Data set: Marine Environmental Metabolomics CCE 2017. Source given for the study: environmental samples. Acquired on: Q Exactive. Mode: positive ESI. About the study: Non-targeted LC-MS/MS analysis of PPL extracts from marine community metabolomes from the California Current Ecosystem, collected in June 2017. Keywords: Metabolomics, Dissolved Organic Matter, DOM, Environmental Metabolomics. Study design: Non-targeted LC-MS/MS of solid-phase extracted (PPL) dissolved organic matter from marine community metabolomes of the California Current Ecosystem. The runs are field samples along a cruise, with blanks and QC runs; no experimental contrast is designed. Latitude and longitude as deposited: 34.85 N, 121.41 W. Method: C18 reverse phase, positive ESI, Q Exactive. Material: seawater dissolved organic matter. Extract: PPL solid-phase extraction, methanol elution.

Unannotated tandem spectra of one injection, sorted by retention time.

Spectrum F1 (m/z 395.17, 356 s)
{"x": [107.0855,109.0649,119.0855,123.0804,133.1018,135.0805,157.1010,159.1173,161.0960,163.0754,173.0964,203.1069,211.1116,215.1066,225.1282,229.1227,231.1006,243.1374,257.1173,257.1539,271.1328,285.1485,289.1433,299.1274,303.1583,313.1428,313.1797,317.1385,331.1538,335.1501,349.1636,359.1491,359.1869,377.1596,377.2051,395.1692],
 "intensity": [34.9,38.0,34.3,28.5,28.7,28.5,31.7,27.1,30.4,26.9,34.2,29.9,29.8,29.9,26.8,39.1,27.5,42.8,32.9,31.9,54.7,68.5,30.8,36.7,45.7,75.1,27.3,43.0,84.7,33.5,52.3,56.5,31.2,100.0,28.8,90.9]}

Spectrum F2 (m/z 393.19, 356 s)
{"x": [109.0648,119.0856,123.0805,145.1014,149.0966,157.1015,159.1169,171.1172,173.0965,199.1119,201.0910,213.1271,227.1078,229.1219,241.1224,255.1379,269.1189,269.1527,283.1328,283.1688,287.1275,297.1473,301.1427,311.1270,311.1635,315.1220,315.1597,329.1382,329.1750,347.1483,347.1869,357.1322,357.1722,375.1436,375.1816,393.1918],
 "intensity": [29.2,26.7,24.7,27.9,26.2,25.4,26.9,30.5,27.5,28.6,23.9,30.0,29.3,25.3,34.9,36.7,30.8,36.4,35.9,32.5,36.5,24.5,34.6,36.3,37.6,31.6,24.0,61.0,53.8,39.6,28.4,33.9,42.9,64.6,55.0,100.0]}

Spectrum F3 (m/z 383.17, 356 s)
{"x": [83.0492,95.0855,105.0699,109.0647,119.0855,133.1009,147.0803,157.1016,159.1165,171.1167,173.0960,175.1122,177.0908,187.1119,189.0907,199.1121,203.1065,213.1268,217.0867,217.1220,229.1241,231.1378,241.1223,245.1170,259.1329,273.1485,287.1273,301.1429,305.1383,319.1540,329.1377,337.1639,347.1494,347.1861,365.1595,383.1668],
 "intensity": [37.6,41.3,37.9,44.8,37.8,45.2,37.4,40.8,39.8,42.4,45.7,38.0,41.3,43.0,38.2,48.0,45.6,38.1,37.3,48.6,38.8,45.8,47.6,40.3,65.9,61.2,53.8,100.0,57.0,89.1,49.3,37.5,73.4,39.5,85.0,41.5]}

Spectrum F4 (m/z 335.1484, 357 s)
{"x": [107.0854,109.0648,119.0856,131.0857,133.1015,143.0855,145.1013,157.1012,159.1171,171.1169,173.0962,173.1325,177.0909,183.1167,185.1327,187.1118,197.1330,201.1274,211.1125,215.1070,225.1282,227.1433,229.1227,243.1378,247.1317,253.1218,257.1165,271.1330,271.1688,275.1281,289.1433,299.1276,299.1638,317.1384,317.1747,335.1478],
 "intensity": [16.9,12.6,15.7,12.8,14.4,12.9,18.6,19.3,24.0,18.0,17.0,13.9,12.6,14.5,15.4,17.6,15.5,15.0,15.4,14.8,14.6,14.0,24.8,24.7,12.6,13.1,26.9,38.8,25.0,19.4,37.7,20.1,21.6,44.5,34.2,100.0]}

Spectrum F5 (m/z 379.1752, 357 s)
{"x": [107.0857,109.0647,119.0856,133.1011,135.0805,145.1011,157.1014,159.1170,171.1167,173.0959,183.1166,199.1116,213.1275,227.1069,227.1426,241.1223,245.1534,255.1378,259.1330,269.1175,269.1534,273.1481,283.1335,287.1279,287.1637,297.1476,301.1432,315.1587,319.1554,325.1434,333.1334,333.1700,343.1544,361.1266,361.1655,379.1750],
 "intensity": [21.2,21.6,19.3,23.1,19.2,19.6,23.5,25.1,25.1,21.9,24.0,22.2,22.1,21.6,23.3,28.8,26.2,37.1,22.9,21.0,32.3,25.1,20.2,24.4,28.2,42.7,29.8,61.9,20.0,19.0,19.9,35.4,47.7,26.6,65.5,100.0]}

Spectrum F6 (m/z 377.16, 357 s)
{"x": [107.0856,119.0854,145.1013,159.1169,171.1171,173.0959,183.1169,187.1116,189.0912,197.1324,211.1113,215.1058,225.1278,229.1219,239.1424,243.1375,253.1232,267.1382,269.1539,271.1328,281.1164,285.1485,295.1324,295.1688,299.1278,299.1648,313.1430,313.1797,317.1388,331.1539,331.1902,341.1388,341.1758,359.1491,359.1863,377.1583],
 "intensity": [10.0,11.7,10.2,11.3,9.5,10.7,12.3,8.8,9.5,12.7,9.5,10.5,12.4,11.1,12.3,12.0,14.7,13.7,10.4,19.9,9.7,15.6,16.9,11.5,12.8,11.3,28.9,15.2,11.2,30.4,10.8,22.2,12.5,41.1,17.1,100.0]}

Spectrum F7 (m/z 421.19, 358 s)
{"x": [107.0857,109.0649,119.0854,145.1014,157.1014,159.0807,159.1169,173.0963,199.1111,209.1324,215.1068,225.1278,227.1075,251.1428,255.1377,269.1537,283.1328,293.1532,297.1484,311.1639,315.1584,325.1435,329.1394,329.1745,339.1597,343.1545,357.1339,357.1703,361.1620,367.1543,375.1432,375.1827,385.1651,403.1352,403.1763,421.1901],
 "intensity": [14.3,12.7,17.8,15.0,14.2,12.5,13.6,12.9,15.3,13.0,14.0,13.0,13.6,15.3,14.1,12.6,14.4,17.8,19.4,22.1,18.0,15.0,13.5,13.1,26.5,15.7,12.6,32.6,14.9,14.7,12.7,18.0,31.2,14.9,35.5,100.0]}

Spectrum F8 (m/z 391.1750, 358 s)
{"x": [107.0855,109.0648,109.1012,119.0857,149.0235,157.1014,167.0340,171.1168,173.0965,183.1168,187.1119,189.0912,197.1321,199.1114,211.1123,225.1292,239.1434,243.1379,253.1223,267.1384,271.1331,281.1533,285.1481,299.1638,309.1479,313.1439,327.1234,327.1594,331.1542,345.1335,345.1705,355.1545,373.1265,373.1653,373.2034,391.1754],
 "intensity": [6.1,7.3,6.3,6.2,100.0,7.5,9.5,5.8,7.3,7.1,6.0,6.7,5.8,7.5,6.0,6.6,5.6,6.5,6.5,6.1,6.1,8.2,8.2,10.9,8.8,9.0,5.7,15.7,7.1,6.0,12.5,14.0,6.6,20.8,6.5,42.8]}

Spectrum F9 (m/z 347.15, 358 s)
{"x": [95.0857,105.0700,107.0857,109.0647,119.0857,133.1011,157.1010,161.0960,171.1166,183.1174,195.1168,197.1321,199.1120,203.1070,209.1326,213.1275,225.1278,227.1064,237.1279,240.0894,241.1214,255.1113,255.1382,269.1140,273.1487,283.1332,283.1688,287.1266,297.1227,301.1429,301.1793,311.1279,311.1643,329.1385,329.1754,347.1479],
 "intensity": [10.7,11.0,11.0,12.2,11.4,11.6,13.3,9.9,12.7,10.5,11.1,12.0,11.9,10.4,10.3,15.3,11.5,10.6,10.6,14.0,16.6,15.9,18.2,10.3,10.0,16.1,22.1,30.7,11.5,23.5,17.0,12.3,16.2,31.4,27.8,100.0]}

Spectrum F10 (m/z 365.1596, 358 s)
{"x": [119.0857,145.1014,157.1011,159.1172,171.1163,173.0955,185.0957,185.1324,187.1117,189.0913,199.1121,203.1073,213.1274,217.1222,227.1061,227.1423,241.1225,245.1168,245.1538,255.1378,257.1539,259.1325,273.1483,283.1322,283.1687,287.1273,287.1637,301.1430,301.1789,305.1373,319.1543,329.1381,329.1748,347.1493,347.1862,365.1585],
 "intensity": [17.8,16.1,21.1,20.1,16.8,15.0,17.4,15.9,18.6,15.7,22.8,14.7,18.9,16.6,15.3,16.8,27.4,17.9,15.3,23.8,17.3,28.4,31.2,26.1,17.5,22.3,14.7,54.9,21.0,22.8,39.0,35.0,24.5,58.1,30.2,100.0]}

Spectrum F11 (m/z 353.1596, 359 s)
{"x": [107.0856,119.0856,123.0805,145.1011,151.0755,157.1010,159.0807,159.1170,161.0964,171.1170,173.0959,173.1328,187.1116,191.1065,201.1272,203.1070,215.1076,215.1434,229.1230,233.1165,243.1380,245.1533,247.1324,257.1176,261.1474,271.1328,275.1274,289.1431,293.1389,299.1274,307.1537,317.1383,317.1748,335.1478,335.1851,353.1578],
 "intensity": [27.8,34.8,29.3,31.2,31.9,31.5,31.7,38.7,27.8,29.7,28.9,26.2,35.9,25.9,39.8,26.3,31.7,26.9,54.8,35.0,57.1,28.8,33.4,35.1,36.6,42.4,49.8,80.5,26.9,28.5,43.8,68.6,31.1,87.7,31.3,100.0]}

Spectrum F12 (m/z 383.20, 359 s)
{"x": [107.0857,109.0647,119.0857,123.0803,133.1012,135.0806,147.0803,159.1172,161.0965,171.1165,187.1119,189.0917,199.1120,201.1272,203.1068,207.1017,213.1273,215.1072,217.1227,227.1077,231.1014,241.1221,245.1171,245.1527,255.1380,259.1321,273.1488,287.1281,301.1435,305.1382,319.1547,329.1390,337.1652,347.1495,365.1609,383.2049],
 "intensity": [5.1,4.7,5.4,4.5,4.8,5.7,5.2,5.7,5.4,4.6,5.4,5.1,6.0,5.7,5.5,4.2,5.6,4.2,5.3,4.3,5.7,5.1,6.2,4.4,5.1,5.8,7.4,7.2,10.0,5.5,13.2,5.2,4.4,10.9,10.5,100.0]}
